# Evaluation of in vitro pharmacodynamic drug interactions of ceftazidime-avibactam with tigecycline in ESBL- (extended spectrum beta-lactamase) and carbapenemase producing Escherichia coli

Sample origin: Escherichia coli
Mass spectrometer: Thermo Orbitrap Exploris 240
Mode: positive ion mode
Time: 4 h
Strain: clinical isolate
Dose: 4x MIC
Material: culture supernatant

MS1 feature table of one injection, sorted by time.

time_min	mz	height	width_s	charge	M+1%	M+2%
1.00	181.0970	2.3e6	25	1	13	92
1.00	360.2126	2.1e6	14	1	19	-
1.00	479.2972	1.8e6	12	1	28	-
1.00	709.4826	1.7e6	6	1	41	-
1.00	754.5060	1.7e6	6	1	32	-
1.00	261.1230	1.6e6	17	1	24	-
1.00	318.2021	1.5e6	13	-	-	-
1.00	185.1647	1.5e6	8	-	-	-
1.00	364.2203	1.4e6	12	1	17	-
1.00	316.1289	1.3e6	8	1	27	-
1.00	380.1942	1.3e6	9	1	17	-
1.00	511.3317	1.1e6	8	-	-	-
1.00	505.3017	1.1e6	6	1	21	-
1.00	707.4670	9.6e5	6	1	38	-
1.00	412.2229	9.3e5	6	-	-	-
1.00	766.5060	9.1e5	8	1	43	-
1.00	337.2231	8.6e5	13	-	-	-
1.00	445.3017	8.5e5	8	-	-	-
1.00	211.1076	8.2e5	11	-	-	-
1.00	408.2489	7.4e5	18	-	-	-
1.00	414.2347	6.9e5	15	-	-	-
1.00	620.3647	6.7e5	6	-	-	-
1.00	441.2341	6.3e5	9	-	-	-
1.00	228.4174	6.3e5	9	-	-	-
1.00	345.2511	6.2e5	6	-	-	-
1.00	300.1551	5.8e5	9	-	-	-
1.00	622.4169	5.5e5	6	-	-	-
1.00	585.4328	5.4e5	7	-	-	-
1.00	719.4696	5.3e5	5	-	-	-
1.00	295.1109	5.1e5	6	-	-	-
1.00	673.4847	5.0e5	6	-	-	-
1.00	298.1759	4.8e5	7	-	-	-
1.02	199.1076	3.6e6	22	1	10	-
1.02	657.4540	3.6e6	10	1	40	-
1.02	655.4381	3.5e6	9	1	35	-
1.02	330.2384	2.4e6	10	1	27	-
1.02	693.4514	1.3e6	6	1	28	-
1.02	489.2737	1.3e6	19	-	-	-
1.02	477.2468	9.1e5	15	-	-	-
1.02	740.4908	7.7e5	7	1	38	-
1.02	691.4360	6.1e5	8	-	-	-
1.02	570.3491	5.3e5	12	-	-	-
1.02	302.2072	4.7e5	21	-	-	-
1.03	326.2072	4.5e6	20	1	17	-
1.03	643.4381	3.6e6	9	1	38	-
1.03	242.1862	3.5e6	22	1	13	-
1.03	394.2334	2.2e6	15	1	31	-
1.03	560.4011	1.8e6	13	1	35	-
1.03	532.3100	1.0e6	12	-	-	-
1.03	631.4382	1.0e6	10	-	-	-
1.03	171.1491	9.4e5	21	-	-	-
1.03	681.4513	8.9e5	13	1	50	-
1.03	641.4222	7.8e5	9	1	42	-
1.03	329.2200	6.4e5	9	-	-	-
1.03	574.4169	5.2e5	7	1	41	-
1.03	659.4330	5.1e5	13	-	-	-
1.03	462.2766	5.0e5	12	-	-	-
1.05	572.4010	1.2e6	16	1	41	-
1.05	548.2839	7.1e5	9	-	-	-
1.05	245.1789	6.2e5	6	-	-	-
1.05	268.1290	6.0e5	10	-	-	-
1.05	653.4210	5.3e5	11	-	-	-
1.05	179.1177	5.1e5	8	-	-	-
1.06	314.2072	3.7e6	20	-	-	-
1.06	199.1440	2.3e6	22	1	11	-
1.06	72.0806	2.2e6	35	-	-	-
1.06	350.2046	2.0e6	14	1	18	-
1.06	366.1787	1.4e6	17	1	24	-
1.06	247.1928	7.6e5	8	-	-	-
1.06	629.4224	5.4e5	11	1	42	-
1.06	665.4203	5.1e5	9	-	-	-
1.08	246.1827	7.0e5	16	-	-	-
1.08	263.1425	6.8e5	16	-	-	-
1.09	338.2047	1.8e6	18	1	19	-
1.09	336.1915	1.4e6	19	-	-	-
1.09	333.2214	6.3e5	18	-	-	-
1.11	354.1786	1.4e6	21	1	17	-
1.11	544.3699	7.7e5	15	-	-	-
1.11	137.1072	5.4e5	19	-	-	-
1.17	90.0548	1.4e6	128	-	-	-
1.20	155.0814	1.7e6	20	1	10	-
1.25	226.1549	5.6e5	30	-	-	-
1.34	132.1017	4.2e6	6	-	-	-
1.37	154.0861	4.0e6	15	-	-	-
1.39	304.2996	3.4e6	30	-	-	-
1.39	299.2327	5.5e5	5	-	-	-
1.39	594.3972	5.2e5	32	-	-	-
1.42	354.2385	8.9e5	5	-	-	-
1.42	347.2327	7.7e5	5	1	18	-
1.43	315.2276	1.1e6	5	-	-	-
1.43	333.2165	4.8e5	6	-	-	-
1.45	340.2228	4.7e6	5	1	20	-
1.45	370.2698	2.2e6	6	1	23	-
1.45	305.3029	8.6e5	30	1	15	-
1.45	341.2070	7.7e5	4	-	-	-
1.46	297.2170	1.9e6	4	1	14	-
1.46	252.1474	9.4e5	18	-	-	-
1.46	380.2540	5.3e5	5	1	24	-
1.48	154.0861	5.0e6	6	1	10	-
1.48	301.2119	2.6e6	6	1	19	-
1.48	327.1912	1.4e6	5	1	17	-
1.48	283.2014	5.8e5	5	-	-	-
1.48	400.2804	4.9e5	5	-	-	-
1.49	398.2283	5.6e5	6	-	-	-
1.51	356.2541	3.1e6	4	1	19	-
1.51	195.1127	2.0e6	5	1	13	-
1.51	282.1810	1.9e6	5	-	-	-
1.51	313.1544	4.7e5	7	-	-	-
1.52	144.1018	4.4e6	5	-	-	-
1.52	325.1755	2.0e6	4	-	-	-
1.52	365.1857	1.5e6	4	-	-	-
1.52	467.3225	1.2e6	5	-	-	-
1.52	112.1120	7.1e5	5	-	-	-
1.52	386.2648	7.0e5	5	-	-	-
1.54	331.2014	4.5e6	4	1	21	-
1.54	368.2541	3.6e6	5	1	22	-
1.54	287.1963	3.4e6	6	1	15	-
1.54	268.1654	9.1e5	4	-	-	-
1.54	335.1963	6.0e5	7	-	-	-
1.56	213.1233	4.5e6	5	-	-	-
1.56	191.1542	3.9e6	4	-	-	-
1.56	243.1702	3.4e6	4	-	-	-
1.56	261.1231	3.0e6	5	-	-	-
1.56	202.0862	2.2e6	3	-	-	-
1.56	165.1385	2.0e6	3	-	-	-
1.56	311.1599	1.8e6	4	-	-	-
1.56	363.2276	1.8e6	5	1	20	-
1.56	453.3069	1.8e6	5	1	28	-
1.56	273.1808	1.6e6	11	-	-	-
1.56	297.0868	1.5e6	3	-	-	-
1.56	294.1810	1.4e6	4	-	-	-
1.56	359.1599	1.4e6	4	-	-	-
1.56	312.1915	1.4e6	6	1	14	-
1.56	370.2334	1.4e6	4	-	-	-
1.56	181.1335	1.2e6	5	-	-	-
1.56	316.1654	1.1e6	4	-	-	-
1.56	397.2120	1.1e6	4	-	-	-
1.56	349.2120	9.2e5	5	-	-	-
1.56	338.2066	8.3e5	5	-	-	-
1.56	167.0814	8.2e5	4	-	-	-
1.56	372.2490	7.7e5	5	-	-	-
1.56	288.2895	7.7e5	6	-	-	-
1.56	402.2385	7.2e5	5	-	-	-
1.56	339.1703	7.1e5	4	-	-	-
1.56	195.1226	6.9e5	8	-	-	-
1.56	384.2492	6.7e5	6	-	-	-
1.56	299.1599	5.8e5	4	-	-	-
1.56	277.1544	5.6e5	6	-	-	-
1.56	326.1532	5.6e5	3	-	-	-
1.56	408.1890	5.3e5	3	-	-	-
1.56	393.2020	5.0e5	3	-	-	-
1.56	253.1541	4.7e5	7	-	-	-
1.56	269.1858	4.7e5	7	-	-	-
1.57	177.1385	2.2e6	3	-	-	-
1.57	358.2334	1.8e6	4	-	-	-
1.57	187.1229	1.2e6	3	1	20	-
1.57	239.1389	1.2e6	9	-	-	-
1.57	319.1687	7.7e5	5	-	-	-
1.57	148.1120	6.0e5	3	-	-	-
1.57	392.2159	5.5e5	4	-	-	-
1.59	163.1229	1.4e6	7	-	-	-
1.59	373.1968	1.2e6	6	1	17	-
1.60	243.1491	1.6e6	6	1	16	-
1.60	171.1127	8.3e5	6	-	-	-
1.60	86.0599	6.4e5	5	-	-	-
1.62	494.8114	5.9e5	6	-	-	-
1.63	603.3594	2.7e6	5	1	34	-
1.63	280.1654	1.6e6	6	1	17	-
1.63	397.1371	1.2e6	5	-	-	-
1.63	381.1633	1.2e6	6	-	-	-
1.63	501.2917	6.3e5	6	-	-	-
1.63	589.3440	6.1e5	5	-	-	-
1.65	257.1494	4.5e6	5	1	13	-
1.65	271.1651	3.3e6	5	-	-	-
1.65	243.1702	2.1e6	5	-	-	-
1.65	120.0654	1.5e6	270	-	-	-
1.65	515.3434	1.5e6	4	-	-	-
1.65	501.3280	1.3e6	3	-	-	-
1.65	341.1706	1.1e6	4	-	-	-
1.65	169.0970	7.8e5	7	-	-	-
1.65	297.1807	7.6e5	3	-	-	-
1.65	603.3951	6.2e5	4	-	-	-
1.66	329.2069	2.8e6	4	-	-	-
1.66	416.2390	2.2e6	6	-	-	-
1.66	363.1913	1.3e6	3	-	-	-
1.66	589.3795	1.1e6	5	-	-	-
1.66	420.2491	1.0e6	3	-	-	-
1.66	228.1229	7.5e5	4	-	-	-
1.66	285.1807	7.3e5	8	-	-	-
1.68	386.2284	5.6e6	3	-	-	-
1.68	291.1337	5.5e6	3	-	-	-
1.68	552.3387	4.2e6	4	-	-	-
1.68	344.2178	3.8e6	4	-	-	-
1.68	261.0902	3.7e6	4	-	-	-
1.68	343.1864	3.6e6	4	-	-	-
1.68	298.1184	3.5e6	5	-	-	-
1.68	315.1912	3.5e6	5	-	-	-
1.68	338.2074	3.1e6	3	-	-	-
1.68	598.3440	2.8e6	3	-	-	-
1.68	293.1491	2.3e6	5	-	-	-
1.68	158.1174	2.2e6	5	-	-	-
1.68	330.2023	2.2e6	3	-	-	-
1.68	349.1755	2.1e6	3	-	-	-
1.68	372.2127	2.0e6	4	-	-	-
1.68	365.1704	1.9e6	4	-	-	-
1.68	208.0966	1.9e6	3	-	-	-
1.68	332.1596	1.8e6	3	-	-	-
1.68	377.1706	1.8e6	4	-	-	-
1.68	371.2288	1.7e6	5	-	-	-
1.68	402.2234	1.7e6	5	-	-	-
1.68	337.1755	1.6e6	3	-	-	-
1.68	400.2440	1.5e6	4	-	-	-
1.68	411.2600	1.5e6	5	-	-	-
1.68	346.1759	1.5e6	6	-	-	-
1.68	414.2596	1.5e6	5	-	-	-
1.68	351.1912	1.4e6	3	-	-	-
1.68	305.1489	1.4e6	5	-	-	-
1.68	172.0967	1.3e6	4	-	-	-
1.68	283.1649	1.3e6	6	-	-	-
1.68	404.2179	1.3e6	4	-	-	-
1.68	313.1758	1.3e6	5	-	-	-
1.68	379.1862	1.3e6	4	-	-	-
1.68	385.2445	1.2e6	5	-	-	-
1.68	556.3335	1.2e6	5	-	-	-
1.68	323.1599	9.8e5	5	-	-	-
1.68	254.1498	9.5e5	7	-	-	-
1.68	397.2442	9.5e5	5	-	-	-
1.68	406.2335	9.4e5	4	-	-	-
1.68	228.4169	9.2e5	8	-	-	-
1.68	308.1605	9.0e5	5	-	-	-
1.68	425.2757	8.9e5	5	-	-	-
1.68	182.0810	8.7e5	6	-	-	-
1.68	365.2070	8.5e5	6	-	-	-
1.68	418.1976	8.1e5	6	-	-	-
1.68	478.2541	7.9e5	4	-	-	-
1.68	378.2014	7.7e5	4	-	-	-
1.68	279.1326	7.6e5	7	-	-	-
1.68	214.1073	7.5e5	4	-	-	-
1.68	140.0705	7.2e5	7	-	-	-
1.68	129.1021	7.2e5	7	-	-	-
1.68	354.2020	7.2e5	3	-	-	-
1.68	305.1704	7.1e5	4	-	-	-
1.68	298.1759	7.0e5	7	-	-	-
1.68	471.2808	6.9e5	5	-	-	-
1.68	442.2546	6.6e5	4	-	-	-
1.68	284.1603	5.7e5	6	-	-	-
1.68	273.1267	5.6e5	6	-	-	-
1.68	325.1756	5.6e5	3	-	-	-
1.68	366.2008	5.5e5	7	-	-	-
1.68	384.2128	5.5e5	4	-	-	-
1.68	249.1231	5.4e5	6	-	-	-
1.68	464.2384	5.4e5	4	-	-	-
1.68	104.0527	4.7e5	12	-	-	-
1.70	324.1916	5.6e6	4	-	-	-
1.70	328.1865	4.5e6	5	-	-	-
1.70	390.2021	4.3e6	4	-	-	-
1.70	211.1076	3.8e6	4	-	-	-
1.70	201.1232	3.7e6	4	-	-	-
1.70	620.3646	3.1e6	5	1	35	-
1.70	247.1110	3.0e6	4	-	-	-
1.70	290.1133	3.0e6	3	-	-	-
1.70	150.0582	2.9e6	41	-	-	-
1.70	272.1029	2.6e6	3	-	-	-
1.70	189.1022	2.5e6	6	-	-	-
1.70	183.1127	2.5e6	4	-	-	-
1.70	229.1181	2.4e6	8	-	-	-
1.70	452.2176	2.3e6	4	-	-	-
1.70	326.1708	2.2e6	4	-	-	-
1.70	572.3648	2.2e6	5	1	31	-
1.70	669.4174	2.1e6	5	1	28	-
1.70	683.4330	2.0e6	5	1	41	-
1.70	570.3489	1.9e6	4	-	-	-
1.70	600.3961	1.8e6	6	-	-	-
1.70	277.1544	1.8e6	4	-	-	-
1.70	60.0443	1.5e6	9	-	-	-
1.70	329.1704	1.3e6	16	-	-	-
1.70	235.1077	1.3e6	3	-	-	-
1.70	364.1842	1.2e6	4	-	-	-
1.70	228.1341	1.2e6	7	-	-	-
1.70	592.3449	1.2e6	4	-	-	-
1.70	310.2124	1.1e6	3	-	-	-
1.70	380.1581	1.0e6	4	-	-	-
1.70	187.1076	9.8e5	7	-	-	-
1.70	233.0953	9.5e5	5	-	-	-
1.70	747.3911	9.3e5	3	-	-	-
1.70	287.1599	9.0e5	5	-	-	-
1.70	618.3519	8.7e5	5	-	-	-
1.70	231.1127	8.5e5	5	-	-	-
1.70	337.2232	7.6e5	11	-	-	-
1.70	443.2497	6.8e5	32	-	-	-
1.70	323.2073	6.3e5	5	-	-	-
1.70	239.1754	5.7e5	7	-	-	-
1.70	240.1342	5.4e5	7	-	-	-
1.71	489.2736	3.4e6	4	-	-	-
1.71	443.3227	2.5e6	4	1	23	-
1.71	126.0548	2.3e6	5	-	-	-
1.71	210.1348	2.0e6	3	-	-	-
1.71	685.4486	1.7e6	5	1	41	-
1.71	552.3750	1.6e6	6	1	31	-
1.71	455.3226	1.6e6	4	-	-	-
1.71	482.2967	1.1e6	6	-	-	-
1.71	657.4175	1.0e6	4	-	-	-
1.71	149.0708	8.8e5	3	-	-	-
1.71	247.1902	6.1e5	16	-	-	-
1.73	185.0919	5.2e6	4	1	11	-
1.73	227.1025	4.2e6	7	1	18	-
1.73	276.1340	1.5e6	4	-	-	-
1.73	169.1334	9.4e5	7	-	-	-
1.73	754.5058	5.1e5	18	-	-	-
1.74	406.1970	4.8e6	7	1	20	-
1.74	209.0919	2.7e6	7	1	15	-
1.74	655.4380	1.0e6	16	1	31	-
1.74	683.4689	7.2e5	4	-	-	-
1.74	303.1548	6.8e5	5	-	-	-
1.74	688.5039	6.3e5	5	-	-	-
1.76	382.1395	4.0e6	6	1	24	-
1.76	782.5372	2.1e6	6	-	-	-
1.76	784.5536	1.5e6	19	-	-	-
1.76	195.1127	1.3e6	45	-	-	-
1.76	650.3751	9.7e5	6	1	34	-
1.76	364.1290	9.7e5	4	-	-	-
1.76	226.1185	7.6e5	4	-	-	-
1.76	626.3172	5.5e5	5	-	-	-
1.77	768.5217	2.2e6	14	1	44	-
1.77	643.4380	1.4e6	15	1	39	-
1.77	156.1130	6.6e5	6	-	-	-
1.77	220.1178	6.0e5	6	-	-	-
1.77	445.3018	5.2e5	17	-	-	-
1.79	881.6056	1.7e6	7	1	43	-
1.79	560.4012	1.2e6	13	1	31	-
1.79	290.1133	1.2e6	5	-	-	-
1.79	756.5219	1.1e6	15	1	45	-
1.79	351.1548	7.8e5	5	-	-	-
1.79	516.3389	7.2e5	11	-	-	-
1.79	129.0657	6.7e5	5	-	-	-
1.79	460.2635	4.8e5	17	-	-	-
1.79	383.2288	4.8e5	12	-	-	-
1.80	350.2067	5.8e5	22	-	-	-
1.80	483.2598	5.3e5	8	-	-	-
1.80	175.1076	5.3e5	13	-	-	-
1.82	120.0806	1.3e6	7	-	-	-
1.82	192.1018	1.1e6	9	-	-	-
1.82	245.1926	7.8e5	26	-	-	-
1.82	247.1927	6.8e5	19	-	-	-
1.82	423.2599	5.3e5	22	-	-	-
1.83	360.1586	5.9e6	9	1	14	-
1.83	272.1603	2.7e6	13	1	18	-
1.83	604.3366	2.2e6	6	1	29	-
1.83	227.0814	1.7e6	6	-	-	-
1.83	510.3281	1.7e6	31	-	-	-
1.83	167.1178	8.7e5	9	-	-	-
1.83	71.0854	5.8e5	4	-	-	-
1.83	429.2342	4.8e5	22	-	-	-
1.85	459.2598	1.5e6	31	-	-	-
1.85	179.1178	1.2e6	6	-	-	-
1.85	602.2845	8.2e5	9	1	37	-
1.85	125.1072	5.2e5	6	-	-	-
1.85	236.1128	4.9e5	14	-	-	-
1.85	259.1286	4.7e5	5	-	-	-
1.86	218.1022	1.7e6	10	-	-	-
1.86	122.0730	1.3e6	5	-	-	-
1.86	489.2734	1.1e6	5	-	-	-
1.86	378.1484	9.9e5	6	-	-	-
1.88	137.1072	2.4e6	6	-	-	-
1.88	101.1072	2.2e6	6	-	-	-
1.88	463.2888	1.9e6	15	1	25	-
1.88	149.1072	1.7e6	6	-	-	-
1.88	120.0806	1.1e6	4	-	-	-
1.88	399.2599	1.0e6	44	-	-	-
1.88	245.1775	9.6e5	23	-	-	-
1.88	400.2551	9.2e5	7	-	-	-
1.88	245.1283	7.5e5	35	-	-	-
1.88	352.1323	6.4e5	7	-	-	-
1.88	631.4382	5.8e5	16	-	-	-
1.88	267.1702	5.6e5	9	-	-	-
1.88	541.4067	5.5e5	6	-	-	-
1.88	148.0603	4.9e5	13	-	-	-
1.90	473.2755	2.6e6	15	1	29	-
1.90	195.0763	1.7e6	5	-	-	-
1.90	323.1387	1.6e6	6	1	21	-
1.90	479.2626	1.3e6	17	1	24	-
1.90	212.1028	1.0e6	6	-	-	-
1.90	691.4493	9.6e5	9	-	-	-
1.91	105.0697	5.0e6	6	-	-	-
1.91	122.0963	4.0e6	6	1	10	-
1.91	302.1132	2.2e6	6	1	15	-
1.91	492.2895	7.6e5	30	-	-	-
1.91	341.1897	7.2e5	11	-	-	-
1.91	564.3018	7.1e5	7	-	-	-
1.93	320.1238	5.3e6	7	1	19	-
1.94	245.1495	4.4e6	16	1	14	-
1.94	582.3124	8.9e5	8	1	36	-
1.94	251.1413	8.8e5	11	-	-	-
1.94	507.2421	7.6e5	9	-	-	-
1.94	434.2396	6.6e5	7	-	-	-
1.94	228.4186	5.0e5	5	-	-	-
1.96	227.1025	3.5e6	8	1	13	-
1.96	590.3293	1.2e6	12	1	32	-
1.96	378.2386	1.0e6	7	-	-	-
1.96	681.4171	9.8e5	10	1	31	-
